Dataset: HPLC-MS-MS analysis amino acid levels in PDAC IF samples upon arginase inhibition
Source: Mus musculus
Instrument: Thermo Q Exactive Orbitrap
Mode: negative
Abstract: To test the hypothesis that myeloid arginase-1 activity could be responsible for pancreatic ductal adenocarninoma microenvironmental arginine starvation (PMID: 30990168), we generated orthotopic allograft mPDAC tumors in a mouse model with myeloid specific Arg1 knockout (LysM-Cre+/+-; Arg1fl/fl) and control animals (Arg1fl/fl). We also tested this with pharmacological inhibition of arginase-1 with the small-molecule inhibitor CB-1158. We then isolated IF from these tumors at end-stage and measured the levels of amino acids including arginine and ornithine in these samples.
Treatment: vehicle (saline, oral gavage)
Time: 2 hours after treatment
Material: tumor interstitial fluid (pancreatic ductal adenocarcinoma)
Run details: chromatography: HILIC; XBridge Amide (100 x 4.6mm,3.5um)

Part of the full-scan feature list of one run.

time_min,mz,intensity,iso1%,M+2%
4.28,287.0021,2.2e4,-,-
4.28,157.1975,1.9e4,-,-
4.28,157.0441,1.8e4,-,-
4.31,182.0461,3.3e5,9,-
4.31,141.0228,7.6e4,-,-
4.31,396.9841,3.3e4,-,-
4.31,243.0100,3.3e4,-,-
4.31,166.9840,2.5e4,-,-
4.31,131.9445,2.4e4,-,-
4.31,142.9575,2.3e4,-,-
4.33,300.9216,3.4e5,10,-
4.33,135.9711,2.8e5,-,-
4.33,155.8742,8.8e4,-,-
4.33,360.1304,2.6e4,-,-
4.33,119.0315,1.9e4,-,-
4.35,157.8720,4.8e4,-,-
4.35,170.8333,3.7e4,-,-
4.35,169.9289,3.2e4,-,-
4.35,258.9674,3.2e4,-,-
4.35,278.0007,2.8e4,-,-
4.35,168.8364,2.5e4,-,-
4.35,148.9067,2.4e4,-,-
4.35,137.1046,1.9e4,-,-
4.38,114.9363,1.1e5,-,-
4.38,163.8405,7.5e4,-,-
4.38,200.0235,3.0e4,-,-
4.38,143.0353,2.7e4,-,-
4.38,125.0436,2.1e4,-,-
4.38,172.8303,1.9e4,-,-
4.38,196.8429,1.9e4,-,-
4.40,167.9318,1.1e5,-,-
4.40,165.8375,7.6e4,-,-
4.40,111.9614,2.9e4,-,-
4.40,249.0074,2.6e4,-,-
4.40,164.8397,2.4e4,-,-
4.40,195.9333,2.2e4,-,-
4.40,140.6682,2.1e4,-,-
4.40,211.8827,1.9e4,-,-
4.43,242.0072,3.5e5,-,-
4.43,224.8036,2.2e5,-,-
4.43,235.9536,8.3e4,-,-
4.43,121.0392,3.6e4,-,-
4.43,143.0362,3.3e4,-,-
4.43,119.0729,2.8e4,-,-
4.43,66.0104,2.4e4,-,-
4.43,268.0310,2.2e4,-,-
4.43,236.9530,2.2e4,-,-
4.45,226.8013,1.6e5,-,-
4.45,130.9923,1.4e5,-,-
4.45,259.8131,1.3e5,-,-
4.45,189.8616,1.1e5,-,-
4.45,261.8127,1.0e5,-,-
4.45,316.7394,9.9e4,-,-
4.45,156.9843,5.2e4,-,-
4.45,119.0306,3.0e4,-,-
4.45,140.0355,3.0e4,-,-
4.45,335.0010,2.9e4,-,-
4.45,415.3071,2.4e4,-,-
4.45,162.8392,2.0e4,-,-
4.48,360.7151,1.3e5,-,-
4.48,191.8584,9.0e4,-,-
4.48,116.9345,5.4e4,-,-
4.48,219.9775,5.3e4,-,-
4.48,193.8542,4.7e4,-,-
4.48,318.7376,4.4e4,-,-
4.48,227.0329,3.9e4,-,-
4.48,215.8377,3.5e4,-,-
4.48,160.8421,2.5e4,-,-
4.48,169.0177,2.4e4,-,-
4.48,148.0439,2.1e4,-,-
4.48,186.1137,2.0e4,-,-
4.48,183.9058,1.7e4,-,-
4.50,184.9274,5.2e4,-,-
4.50,211.0586,4.8e4,-,-
4.50,202.0511,3.1e4,-,-
4.50,228.7987,2.9e4,-,-
4.50,162.8426,2.5e4,-,-
4.50,181.0720,2.1e4,-,-
4.53,114.9363,1.1e5,-,-
4.53,255.8221,6.8e4,-,-
4.53,206.9747,3.1e4,-,-
4.53,198.9078,2.3e4,-,-
4.53,129.0607,1.8e4,-,-
4.57,132.8680,4.0e5,-,-
4.57,256.9707,8.6e4,-,-
4.57,257.8193,6.7e4,-,-
4.57,299.8663,1.9e4,-,-
4.60,134.8654,2.5e5,-,-
4.60,169.8341,1.8e5,-,-
4.60,182.9302,1.3e5,-,-
4.60,136.8632,1.2e5,-,-
4.60,171.8317,8.4e4,-,-
4.60,158.8710,4.3e4,-,-
4.60,136.8988,3.4e4,-,-
4.60,268.7788,2.7e4,-,-
4.62,209.9409,2.3e4,-,-
4.65,211.9533,6.8e4,-,-
4.65,270.7782,3.1e4,-,-
4.65,159.0857,1.8e4,-,-
4.65,124.9994,1.7e4,-,-
